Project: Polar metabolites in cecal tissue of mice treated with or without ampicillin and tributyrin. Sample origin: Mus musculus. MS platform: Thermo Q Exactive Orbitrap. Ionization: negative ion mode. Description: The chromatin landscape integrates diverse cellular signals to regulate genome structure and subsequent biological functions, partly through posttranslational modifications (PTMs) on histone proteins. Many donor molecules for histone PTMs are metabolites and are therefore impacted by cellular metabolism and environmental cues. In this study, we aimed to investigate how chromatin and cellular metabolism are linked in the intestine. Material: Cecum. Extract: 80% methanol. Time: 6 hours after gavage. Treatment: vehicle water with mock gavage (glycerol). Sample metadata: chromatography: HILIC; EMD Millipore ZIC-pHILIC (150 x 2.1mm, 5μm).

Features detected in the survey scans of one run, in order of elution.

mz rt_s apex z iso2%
461.364 165 1.2e5 - -
459.349 165 8.0e4 - -
685.545 165 6.4e4 - -
872.659 165 5.7e4 - -
735.529 165 5.7e4 - -
723.595 165 5.6e4 - -
507.369 165 5.0e4 - -
643.491 165 4.9e4 - -
569.317 165 4.7e4 - -
169.087 166 1.9e5 - -
313.108 166 1.8e5 1 -
313.144 166 8.2e4 - -
225.008 166 7.4e4 - -
315.127 166 7.4e4 - -
118.030 166 6.9e4 - -
100.004 166 4.8e4 - -
141.067 166 4.4e4 - -
238.108 166 4.2e4 - -
165.019 166 3.2e4 - -
528.274 167 2.1e5 1 -
719.535 167 1.2e5 - -
506.289 167 8.6e4 - -
783.518 167 6.9e4 - -
173.118 168 2.8e5 - -
351.218 168 2.2e5 1 -
375.290 168 1.6e5 - -
258.117 168 1.5e5 - -
291.160 168 1.3e5 - -
421.296 168 9.2e4 - -
262.124 168 8.8e4 - -
177.092 168 8.1e4 - -
287.223 168 6.3e4 - -
433.332 168 6.2e4 - -
208.073 168 5.8e4 - -
441.301 169 2.3e5 - -
757.503 169 1.6e5 - -
447.348 169 1.6e5 - -
628.326 169 1.4e5 - -
582.377 169 1.3e5 - -
472.351 169 1.1e5 - -
